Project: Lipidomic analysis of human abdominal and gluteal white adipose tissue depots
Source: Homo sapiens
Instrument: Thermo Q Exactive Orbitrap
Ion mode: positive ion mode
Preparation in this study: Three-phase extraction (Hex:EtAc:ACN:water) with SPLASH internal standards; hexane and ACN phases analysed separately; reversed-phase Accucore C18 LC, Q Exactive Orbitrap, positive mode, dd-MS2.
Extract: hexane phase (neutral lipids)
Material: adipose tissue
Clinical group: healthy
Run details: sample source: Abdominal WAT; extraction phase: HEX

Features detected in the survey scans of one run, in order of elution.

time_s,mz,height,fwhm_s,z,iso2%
1168,339.2894,4.4e5,21,-,-
1183,872.6076,9.2e5,24,-,-
1186,551.5046,9.4e5,13,-,-
1191,877.7858,1.3e6,16,-,-
1191,975.8169,8.7e5,23,-,-
1194,326.3784,1.3e6,1104,-,-
1194,552.4123,6.3e5,23,-,-
1194,362.2259,4.1e5,26,-,-
1199,907.6992,1.3e6,13,1,-
1199,917.7975,8.5e5,18,1,-
1199,327.0781,4.5e5,31,-,-
1202,855.6861,1.5e6,21,1,-
1202,847.8429,1.3e6,18,-,-
1202,818.7265,1.2e6,21,-,-
1202,868.6897,1.0e6,10,-,-
1202,828.7454,6.5e5,16,-,-
1202,378.2489,6.4e5,21,-,-
1204,971.7250,7.6e5,23,-,-
1204,327.3815,4.4e5,18,-,-
1204,394.3532,4.0e5,26,-,-
1204,371.3164,3.9e5,26,-,-
1204,680.4821,3.4e5,18,-,-
1207,509.4571,1.6e6,23,1,-
1207,535.4728,1.5e6,21,1,-
1207,804.7431,1.3e6,18,-,-
1207,561.4887,1.0e6,26,1,-
1207,663.4537,7.8e5,26,1,-
1207,942.8149,7.2e5,10,-,-
1207,843.7463,7.1e5,10,-,-
1207,732.6023,5.0e5,10,-,-
1207,482.4060,4.7e5,23,-,-
1207,587.5052,4.5e5,13,-,-
1207,452.3954,3.9e5,16,-,-
1209,829.6668,1.6e6,13,1,-
1209,933.7143,1.3e6,13,1,-
1209,516.4266,9.4e5,26,-,-
1209,962.8169,6.8e5,16,-,-
1209,327.0086,4.7e5,13,-,-
1209,313.2741,2.6e5,13,-,-
1212,726.6989,1.1e6,10,-,-
1212,998.7511,8.9e5,13,-,-
1212,917.7584,8.2e5,16,-,-
1212,392.2882,6.9e5,42,-,-
1212,279.1596,4.4e5,13,-,-
1212,329.0054,3.0e5,10,-,-
1212,279.2323,2.3e5,23,-,-
1215,948.8521,5.1e5,18,-,-
1215,512.4169,3.1e5,26,-,-
1217,788.6845,1.3e6,8,-,-
1217,537.4882,1.1e6,26,1,-
1217,920.7176,9.1e5,23,-,-
1217,312.3627,7.1e5,37,-,-
1222,854.7669,1.5e6,10,1,-
1230,833.7475,1.0e6,10,-,-
1241,859.7667,1.0e6,13,-,-
1243,843.6876,1.5e6,16,-,-
1243,805.7255,1.3e6,11,-,-
1243,312.3628,7.4e5,52,-,-
1251,850.6930,1.6e6,10,-,-
1251,939.8204,1.1e6,29,-,-
1251,313.2738,6.8e5,21,-,-
1254,263.2372,5.7e5,13,-,-
1259,921.7229,1.4e6,16,-,-
1259,884.8062,1.2e6,21,-,-
1259,817.6697,9.0e5,16,-,-
1259,495.4415,8.4e5,18,-,-
1259,807.7280,5.5e5,26,-,-
1259,552.4113,5.0e5,26,-,-
1259,818.7236,4.6e5,24,-,-
1259,447.2788,3.9e5,26,-,-
1262,919.7724,1.2e6,16,1,-
1264,589.5203,1.6e6,26,1,-
1264,516.4267,7.9e5,31,-,-
1264,272.2588,5.6e5,26,-,-
1264,438.3795,5.3e5,34,-,-
1264,863.6299,4.6e5,13,-,-
1267,535.5093,1.1e6,16,1,-
1267,818.7609,8.7e5,16,-,-
1267,885.8096,7.8e5,13,-,-
1267,947.7345,7.8e5,16,-,-
1267,1004.8642,5.9e5,10,-,-
1267,508.3854,5.5e5,29,-,-
1267,612.5569,4.2e5,10,-,-
1270,888.7292,1.5e6,18,-,-
1270,934.8225,1.4e6,13,1,-
1270,957.7875,1.2e6,24,1,-
1270,596.4377,6.3e5,47,-,-
1270,929.7562,6.2e5,10,-,-
1270,394.3532,3.9e5,24,-,-
1272,418.2441,1.0e6,50,-,-
1272,452.3226,7.4e5,34,-,-
1272,509.4937,7.0e5,10,-,-
1272,591.5344,6.7e5,21,-,-
1272,482.4059,5.4e5,58,-,-
1272,526.4324,5.0e5,16,-,-
1272,956.8514,4.8e5,13,-,-
1272,468.3906,4.3e5,18,-,-
1272,763.7186,4.0e5,13,-,-
1275,844.7765,7.1e5,10,-,-
1280,339.2896,6.0e5,63,-,-
1285,901.9503,1.3e6,13,-,-
1285,883.8018,1.3e6,13,-,-
1296,884.7653,9.4e5,13,-,-
1299,875.9782,1.3e6,19,-,-
1304,602.5230,1.0e6,24,-,-
1307,851.6564,1.4e6,26,-,-
1309,601.5197,1.2e6,24,-,-
1309,849.9980,1.1e6,11,-,-
1309,851.6055,1.1e6,18,-,-
1312,821.7422,1.2e6,16,-,-
1314,877.6405,1.2e6,13,-,-
1314,850.9668,7.9e5,21,-,-
1314,596.4381,4.9e5,123,-,-
1314,936.8377,4.4e5,21,-,-
1317,949.7446,8.1e5,26,-,-
1317,924.7387,6.8e5,31,-,-
1317,899.7321,6.2e5,18,-,-
1322,825.6702,1.1e6,13,-,-
1322,978.8493,1.1e6,16,1,-
1322,818.7695,5.0e5,24,-,-
1325,845.7011,1.6e6,18,1,-
1325,825.8784,1.3e6,16,-,-
1325,940.8331,1.1e6,24,1,-
1325,610.5419,3.8e5,39,-,-
1325,617.5518,3.1e5,16,-,-
1327,867.7449,1.3e6,13,1,-
1327,923.7290,1.3e6,29,-,-
1327,959.8041,1.1e6,13,1,-
1327,873.7751,7.9e5,39,-,-
1327,589.5197,5.0e5,16,-,-
1327,562.5276,4.7e5,26,-,-
1327,424.3641,3.4e5,37,-,-
1327,544.4581,3.2e5,34,-,-
1330,963.7597,1.6e6,13,1,-
1330,552.4117,5.8e5,37,-,-
1330,378.2493,4.9e5,21,-,-
1333,796.7407,1.5e6,39,1,-
1333,846.7550,1.0e6,29,-,-
1333,968.8630,1.0e6,21,1,-
1333,561.5250,6.8e5,26,-,-
1333,950.7473,6.0e5,24,-,-
1333,840.7543,6.0e5,29,-,-
1333,537.4887,4.5e5,10,-,-
1333,664.4580,4.0e5,24,-,-
1333,646.3813,3.8e5,26,-,-
1333,1006.8815,3.7e5,31,-,-
1333,368.4256,3.1e5,39,-,-
1333,267.1960,2.5e5,21,-,-
1335,933.7888,1.1e6,26,-,-
1335,313.1438,4.3e5,29,-,-
1335,327.0086,4.1e5,26,-,-
1335,354.2854,3.0e5,18,-,-
1335,496.4220,2.6e5,24,-,-
1338,885.7290,1.5e6,16,1,-
1338,864.8713,1.5e6,26,1,-
1338,872.8072,1.3e6,18,-,-
1338,937.7420,1.1e6,13,-,-
1338,563.5042,8.9e5,26,1,-
1338,874.8235,8.5e5,18,1,-
1338,538.5281,7.6e5,18,-,-
1338,371.3159,5.7e5,24,-,-
1338,284.2951,3.5e5,26,-,-
1338,584.5250,3.0e5,13,-,-
1341,929.9366,5.5e5,10,-,-
1341,423.1999,2.8e5,10,-,-
1341,680.4810,2.6e5,16,-,-
1343,970.8815,9.3e5,16,1,-
1343,508.3854,4.5e5,47,-,-
1343,452.3957,3.2e5,37,-,-
1343,396.3674,2.5e5,24,-,-
1346,765.7345,8.7e5,13,-,-
1346,392.2881,6.3e5,29,-,-
1346,369.1256,3.4e5,21,-,-
1346,355.2848,2.5e5,21,-,-
1348,898.8225,7.9e5,24,-,-
1348,327.0783,3.3e5,26,-,-
1348,419.3163,2.6e5,16,-,-
1354,976.8865,1.0e6,16,-,-
1354,684.4903,4.7e5,45,-,-
1359,903.9583,1.1e6,16,-,-
1361,904.5015,9.6e5,16,-,-
1372,581.5425,9.1e5,26,-,-
1372,950.8727,6.8e5,16,-,-
1372,341.3054,2.8e5,593,-,-
1377,362.2259,4.6e5,26,-,-
1380,589.5556,1.5e6,16,1,-
1380,796.7755,1.2e6,13,1,-
1380,839.7488,9.3e5,13,-,-
1380,1126.9941,4.5e5,31,1,-
1380,608.5711,3.5e5,13,-,-
1383,1008.8946,8.4e5,29,-,-
1383,978.7766,7.8e5,13,-,-
1383,865.7661,5.6e5,13,-,-
1383,1154.0158,4.9e5,18,-,-
1383,575.5041,4.6e5,16,-,-
1383,452.3953,3.7e5,585,-,-
1385,664.4582,4.2e5,577,-,-
1385,556.4429,3.1e5,21,-,-
1388,939.7745,6.5e5,21,-,-
1388,991.7922,5.6e5,18,1,-
1388,853.6004,5.3e5,8,-,-
1388,924.8540,4.1e5,10,-,-
1388,523.4734,3.9e5,21,-,-
1388,684.4902,3.5e5,138,-,-
1388,851.9931,2.4e5,13,-,-
1390,895.7735,1.3e6,18,1,-
1390,915.7166,5.9e5,16,-,-
1390,378.2489,5.3e5,50,-,-
1390,919.9472,5.1e5,13,-,-
1390,1153.0103,4.2e5,21,-,-
1390,993.7310,4.0e5,16,-,-
1390,601.5200,2.3e5,16,-,-
1390,350.3269,2.2e5,570,-,-
1393,980.8646,1.0e6,10,1,-
1393,813.7334,5.8e5,13,-,-
1393,942.7360,4.7e5,21,-,-
1393,640.4635,4.7e5,168,-,-
1396,565.5199,8.5e5,13,1,-
1396,958.9823,8.3e5,13,-,-
1396,949.8194,6.7e5,21,1,-
1396,539.5316,5.5e5,13,-,-
1396,901.8430,2.7e5,10,-,-
1396,585.5285,1.8e5,26,-,-
1398,549.4885,5.5e5,24,1,-
1398,910.7520,4.5e5,13,-,-
1398,909.7506,4.4e5,13,-,-
1398,887.7467,4.0e5,32,-,-
1398,900.8385,2.6e5,13,-,-
1398,586.5412,1.3e5,29,-,-
1401,989.8511,1.6e6,16,1,24
1401,1010.9129,1.3e6,26,1,34
1401,822.7928,8.9e5,13,-,-
1401,591.5356,8.3e5,18,-,-
1401,593.5514,7.8e5,18,1,-
1401,619.5671,5.4e5,21,1,-
1401,293.1962,1.8e5,42,-,-
1401,281.2478,1.7e5,34,-,-
1404,869.7559,1.4e6,16,1,-
1404,965.7771,1.2e6,13,1,-
1404,592.5396,6.1e5,13,-,-
1404,982.7676,3.4e5,16,-,-
1404,563.5051,3.1e5,21,-,-
1404,996.8927,2.7e5,29,-,-
1404,357.1472,2.4e5,34,-,-
1404,447.3473,2.0e5,37,-,-
1404,447.9043,1.9e5,24,-,-
1406,849.8122,1.4e6,13,-,-
1406,362.9265,5.0e5,42,-,-
1406,498.9021,3.8e5,16,-,-
1406,566.8895,2.5e5,34,-,-
1406,371.1629,2.4e5,29,-,-
1406,352.8978,2.2e5,24,-,-
1409,881.7579,9.0e5,39,1,-
1409,424.3639,3.9e5,580,-,-
1409,966.8838,3.4e5,26,-,-
1409,551.5402,3.2e5,45,-,-
1409,856.7458,3.0e5,37,-,-
1409,818.7239,2.6e5,201,-,-
1409,251.0002,1.9e5,26,-,-
1409,259.1326,1.2e5,18,-,-
1411,631.5666,1.1e6,16,-,-
1411,831.7211,3.7e5,11,-,-
1411,908.7778,3.2e5,24,-,-
1411,989.9315,2.6e5,16,-,-
1411,420.8857,2.5e5,24,-,-
1411,577.5561,2.4e5,24,-,-
1411,257.1903,1.7e5,39,-,-
1411,314.2771,1.0e5,13,-,-
1414,933.0187,8.1e5,16,-,-
1414,1022.7900,6.9e5,18,1,-
1414,1004.9164,6.4e5,18,1,-
1414,544.4582,4.2e5,580,-,-
1414,380.3376,2.6e5,570,-,-
1414,489.3979,2.5e5,21,-,-
1414,728.5163,2.1e5,29,-,-
1414,654.3332,2.0e5,34,-,-
1414,319.2846,1.8e5,16,-,-
1414,681.4867,1.4e5,16,-,-
1417,995.7833,9.3e5,18,-,-
1417,1073.7894,8.9e5,18,1,-
1417,847.7592,6.7e5,50,-,-
1417,933.7144,6.7e5,13,-,-
1417,1181.0447,5.6e5,29,1,-
1417,997.7832,5.5e5,37,-,-
1417,1141.7899,5.4e5,18,1,-
1417,797.7434,5.3e5,333,-,-
1417,1036.9231,3.7e5,21,-,-
1417,1133.9659,3.0e5,21,-,-
1417,766.6930,2.8e5,333,1,-
1417,1038.9814,2.5e5,18,-,-
1417,829.7253,2.4e5,29,-,-
1419,395.3641,1.1e6,640,-,-
1419,988.9189,4.9e5,34,-,-
1419,394.3533,4.8e5,640,-,-
1419,902.8566,2.9e5,11,-,-
1422,893.7954,1.4e6,11,1,-
1422,942.8852,1.1e6,13,1,-
1422,1129.0127,1.0e6,50,1,-
1422,768.7067,3.4e5,47,-,-
1422,313.2371,1.6e5,26,-,-
1425,998.9119,1.2e6,19,1,54
1425,978.8530,5.5e5,11,-,-
1425,968.8978,4.7e5,16,-,-
1425,967.8902,4.6e5,26,-,-
1425,838.7840,3.4e5,50,-,-
1425,496.4217,3.1e5,583,-,-
1425,401.2174,2.0e5,71,-,-
1425,641.4670,1.7e5,34,-,-
1425,377.3266,1.3e5,27,-,-
1427,1155.0282,9.4e5,45,1,-
1427,996.7790,7.6e5,40,-,-
1427,308.2798,2.4e5,158,-,-
1427,475.3105,1.6e5,32,-,-
1427,615.4878,1.6e5,45,-,-
1430,907.0500,7.1e5,11,-,-
1430,906.6517,3.4e5,16,-,-
1430,769.7113,2.4e5,169,-,-
1430,911.8983,2.0e5,16,-,-
1433,1047.7811,1.1e6,21,1,22
1433,978.9069,7.2e5,24,1,-
1433,1102.9953,6.3e5,40,1,-
1433,283.1754,2.0e5,29,-,-
1433,811.7589,1.7e5,40,-,-
1435,969.7642,9.5e5,24,1,59
1435,438.3796,6.6e5,656,-,-
1435,907.0235,5.6e5,16,1,-
1435,1105.7354,2.5e5,19,-,-
1435,355.2844,2.4e5,599,-,-
1435,835.7538,2.3e5,16,-,-
1435,611.5452,2.2e5,525,-,-
1435,685.4934,2.1e5,19,-,-
1435,998.7881,2.0e5,16,-,-
1435,364.3425,1.4e5,37,-,-
1438,867.7790,1.1e6,13,1,-
1438,1115.7692,7.5e5,19,1,-
1438,618.3494,3.3e5,525,-,-
1438,403.2333,3.3e5,577,-,-
1438,1183.7563,2.9e5,19,-,-
1438,597.4412,1.9e5,37,-,-
1441,940.8702,9.7e5,13,-,-
1441,408.3692,3.1e5,530,-,-
1441,293.1964,1.9e5,525,-,-
1441,312.2535,1.5e5,18,-,-
1443,873.8280,1.3e6,13,1,18
1443,593.5813,3.6e5,34,-,-
1443,829.7626,3.0e5,13,-,-
1443,636.5571,2.5e5,588,-,-
1443,600.4689,2.4e5,567,-,-
1443,1133.9676,2.4e5,13,1,-
1443,619.6037,1.5e5,18,-,-
1443,767.6948,1.2e5,21,-,-
1446,967.8091,3.3e5,26,1,-
1448,943.7472,7.0e5,13,1,31
1448,881.9533,5.6e5,13,-,-
1448,952.8899,4.4e5,13,1,-
1448,1089.7506,3.4e5,11,1,-
1448,1143.0276,2.4e5,11,-,-
1448,1157.7385,2.2e5,11,-,-
1448,611.1859,2.2e5,517,-,-
1451,977.8515,6.7e5,18,-,-
1451,551.5044,5.8e5,24,1,-
1451,1021.7641,5.5e5,13,1,-
1451,924.8067,4.3e5,24,-,-
1451,923.8048,4.1e5,21,-,-
1451,585.5291,1.5e5,48,-,-
1451,288.2537,1.2e5,26,-,-
1454,1037.9315,2.6e5,13,-,-
1454,954.8473,2.0e5,21,-,-
1454,819.7279,1.6e5,37,-,-
1454,1039.9461,1.5e5,16,-,-
1456,592.5755,1.4e6,26,-,-
1456,251.1857,1.0e6,653,1,-
1456,452.3226,9.0e5,653,-,-
1456,1183.0588,6.2e5,34,1,-
1456,950.8993,6.0e5,34,-,-
1456,937.7805,4.6e5,16,1,-
1456,841.7631,3.9e5,16,1,-
1456,593.5505,3.9e5,13,-,-
1456,563.5413,3.7e5,11,-,-
1456,1067.0115,3.7e5,29,-,-
1456,680.4815,3.3e5,567,-,-
1456,464.3590,3.0e5,225,-,-
1456,728.5168,2.2e5,142,-,-
1456,1117.0117,2.0e5,26,-,-
1456,586.5419,2.0e5,525,-,-
1456,393.2901,1.8e5,50,-,-
1459,942.8856,1.4e6,21,1,-
1459,821.7434,6.6e5,399,-,-
1459,968.9025,5.7e5,16,1,-
1459,1014.9840,4.2e5,13,1,-
1459,915.7777,3.7e5,18,-,-
1459,1040.9967,3.3e5,37,1,-
1459,993.8098,3.1e5,13,-,-
1459,699.2569,2.4e5,559,-,-
1462,941.7946,8.8e5,16,1,31
1462,947.8428,2.7e5,16,-,-
1462,439.3829,1.7e5,554,-,-
1462,385.1786,1.4e5,21,-,-
1462,654.5675,1.3e5,32,-,-
1464,846.7561,9.3e5,251,-,-
